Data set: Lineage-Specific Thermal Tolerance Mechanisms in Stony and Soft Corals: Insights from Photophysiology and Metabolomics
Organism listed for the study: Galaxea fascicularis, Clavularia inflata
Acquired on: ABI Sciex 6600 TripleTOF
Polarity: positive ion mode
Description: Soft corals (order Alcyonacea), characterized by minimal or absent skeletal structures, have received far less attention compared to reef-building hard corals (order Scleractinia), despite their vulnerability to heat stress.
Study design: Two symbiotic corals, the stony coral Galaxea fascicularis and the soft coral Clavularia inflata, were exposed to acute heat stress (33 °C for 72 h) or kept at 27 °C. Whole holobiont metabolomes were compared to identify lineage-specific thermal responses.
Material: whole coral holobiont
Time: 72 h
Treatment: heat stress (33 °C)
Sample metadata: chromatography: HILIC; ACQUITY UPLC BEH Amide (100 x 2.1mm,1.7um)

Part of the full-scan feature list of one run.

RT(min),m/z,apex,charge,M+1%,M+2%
5.75,158.118,6.8e7,1,9,-
5.76,146.118,3.5e7,1,8,-
5.78,132.102,1.7e9,1,9,1
5.78,176.128,2.1e8,1,9,-
5.83,102.091,2.0e7,-,-,-
5.84,162.112,3.1e9,1,8,1
5.84,103.039,4.8e7,1,3,-
5.84,174.112,2.4e7,1,11,-
5.85,152.071,2.0e8,1,10,-
5.85,233.149,2.0e7,-,-,-
5.85,188.092,1.5e7,-,-,-
5.86,146.092,3.8e7,-,-,-
5.86,203.139,1.6e7,-,-,-
5.88,283.069,2.3e7,1,12,14
5.89,245.113,6.7e9,1,11,1
5.89,230.090,4.3e7,1,11,-
5.89,144.102,4.0e7,1,7,-
5.89,186.100,3.7e7,1,7,-
5.92,159.076,1.3e7,-,-,-
5.93,347.145,1.9e8,1,16,2
5.93,104.107,1.3e7,-,-,-
5.94,329.058,2.9e7,1,10,-
5.96,289.139,1.7e8,1,14,2
5.96,100.076,1.8e7,1,6,-
5.96,162.076,1.7e7,1,9,-
5.98,180.102,5.5e8,1,11,-
5.98,146.081,8.6e7,1,7,-
5.98,193.126,4.5e7,-,-,-
5.98,148.097,1.8e7,1,6,-
6.00,160.097,2.9e8,1,8,-
6.05,192.123,5.1e8,-,-,-
6.06,148.043,3.2e7,1,6,5
6.06,134.081,2.4e7,-,-,-
6.08,202.107,3.0e9,1,10,1
6.08,190.107,2.0e7,1,8,18
6.08,203.105,1.4e7,-,-,-
6.09,224.089,3.0e7,1,10,-
6.10,236.149,3.9e8,1,11,1
6.10,104.992,1.6e7,-,-,-
6.16,764.739,2.7e7,1,10,4
6.16,698.767,2.1e7,1,40,-
6.16,568.842,1.5e7,1,22,-
6.17,528.850,2.3e7,1,9,-
6.17,870.703,2.1e7,1,11,5
6.17,954.685,1.7e7,-,-,-
6.18,128.954,4.4e8,1,1,1
6.18,104.992,1.6e8,1,2,-
6.18,292.960,1.4e8,1,6,2
6.18,186.995,1.3e8,1,4,1
6.18,316.921,9.9e7,1,5,2
6.18,226.988,9.2e7,1,4,1
6.18,250.949,7.7e7,1,3,1
6.18,398.924,6.8e7,1,7,3
6.18,332.952,5.0e7,1,7,2
6.18,374.963,4.6e7,1,8,-
6.18,422.885,4.2e7,1,6,-
6.18,562.930,3.6e7,1,11,3
6.18,504.888,3.4e7,1,10,3
6.18,433.005,3.0e7,1,11,-
6.18,586.891,3.0e7,1,11,4
6.18,544.881,2.6e7,1,13,5
6.18,644.933,2.3e7,1,13,4
6.18,351.001,2.1e7,1,9,-
6.18,610.853,2.0e7,1,11,-
6.18,626.884,1.9e7,1,15,-
6.18,144.985,1.8e7,-,-,-
6.18,692.855,1.6e7,1,14,-
6.18,634.814,1.5e7,1,8,4
6.18,578.962,1.3e7,1,15,-
6.19,146.118,1.2e9,1,8,-
6.19,268.998,2.5e8,1,8,1
6.19,356.913,5.2e7,1,6,2
6.19,480.927,4.8e7,1,10,3
6.19,438.916,4.0e7,1,7,2
6.19,538.969,3.3e7,1,14,3
6.19,456.966,3.2e7,1,10,-
6.19,520.920,3.2e7,1,9,2
6.19,496.958,2.9e7,1,11,-
6.19,414.955,2.7e7,1,7,-
6.19,462.878,2.7e7,1,8,4
6.19,668.895,2.3e7,1,15,-
6.19,87.044,2.2e7,-,-,-
6.19,620.972,2.1e7,1,12,-
6.19,602.923,2.0e7,1,13,-
6.19,605.793,2.0e7,1,9,-
6.19,515.008,1.6e7,1,20,-
6.19,750.897,1.5e7,1,16,-
6.19,625.788,1.4e7,1,9,-
6.19,740.778,1.4e7,1,12,-
6.19,726.936,1.3e7,1,15,-
6.21,274.910,8.6e7,1,3,2
6.21,340.882,5.7e7,1,4,-
6.21,446.846,3.9e7,1,5,3
6.21,658.775,3.7e7,-,-,-
6.21,552.811,3.4e7,1,8,-
6.21,592.803,2.4e7,1,21,-
6.22,166.086,1.3e8,1,10,-
6.22,234.918,6.8e7,-,-,-
6.22,380.874,4.7e7,1,4,2
6.22,486.839,3.4e7,-,-,-
6.27,252.144,9.4e8,1,11,1
6.27,100.076,3.1e7,-,-,-
6.29,179.074,8.7e8,1,7,5
6.29,117.055,2.4e8,1,5,1
6.30,231.170,1.0e9,1,12,1
6.30,100.076,8.3e7,1,6,-
6.30,132.102,2.6e7,1,5,-
6.31,180.102,3.5e7,1,11,-
6.32,172.133,1.1e8,1,10,-
6.33,160.133,9.5e7,1,8,-
6.35,192.123,3.6e8,1,9,1
6.36,290.160,2.0e8,1,14,2
6.37,193.053,5.8e7,1,8,4
6.41,216.098,1.4e7,1,9,-
6.42,262.129,1.4e7,1,12,-
6.43,202.107,6.8e7,1,9,-
6.46,333.129,4.2e7,1,14,2
6.47,204.123,2.4e8,1,10,1
6.50,311.116,1.4e7,1,14,4
6.56,160.097,1.6e8,1,8,-
6.66,187.108,1.5e7,1,8,-
6.79,146.081,4.1e7,-,-,-
6.83,262.888,2.1e7,-,-,-
6.84,257.933,6.7e7,-,-,-
7.02,439.142,2.3e7,1,17,-
8.73,189.160,3.2e7,1,10,-
9.34,170.068,3.9e7,2,16,-
9.76,160.097,1.6e8,1,8,-
10.12,83.060,1.3e7,-,-,-
10.22,83.060,1.7e7,-,-,-
10.33,126.077,1.6e7,-,-,-
10.34,83.060,2.3e7,-,-,-
10.37,98.071,1.7e7,-,-,-
10.39,83.060,2.7e7,-,-,-
10.39,126.077,1.7e7,-,-,-
10.48,83.060,3.0e7,-,-,-
10.48,126.077,1.6e7,-,-,-
10.62,110.071,2.0e7,-,-,-
10.70,126.077,1.5e7,-,-,-
10.84,83.060,2.6e7,-,-,-
10.95,83.060,2.6e7,-,-,-
10.95,110.071,1.8e7,-,-,-
11.18,83.061,2.9e7,-,-,-
11.19,110.071,2.1e7,-,-,-
11.20,125.082,1.8e7,-,-,-
11.28,126.078,1.8e7,-,-,-
11.38,83.060,2.9e7,-,-,-
11.38,126.078,1.9e7,-,-,-
11.39,110.071,2.1e7,-,-,-
11.39,125.082,1.9e7,-,-,-
11.39,98.071,1.8e7,-,-,-
11.47,83.061,2.9e7,-,-,-
11.53,110.071,2.2e7,-,-,-
11.54,126.078,2.0e7,-,-,-
11.57,83.061,3.3e7,-,-,-
11.66,126.078,2.0e7,-,-,-
11.67,83.061,3.1e7,-,-,-
11.67,97.076,1.9e7,-,-,-
11.67,122.071,1.7e7,-,-,-
11.67,96.056,1.5e7,-,-,-
11.67,84.056,1.5e7,-,-,-
11.68,125.082,1.9e7,-,-,-
11.71,110.071,2.2e7,-,-,-
11.72,126.078,1.9e7,-,-,-
11.84,83.061,3.1e7,-,-,-
11.84,110.071,2.2e7,-,-,-
11.84,126.078,2.0e7,-,-,-
11.84,98.071,1.9e7,-,-,-
11.84,125.082,1.9e7,-,-,-
11.85,84.056,1.6e7,-,-,-
11.90,83.061,3.0e7,-,-,-
11.90,126.078,1.9e7,-,-,-
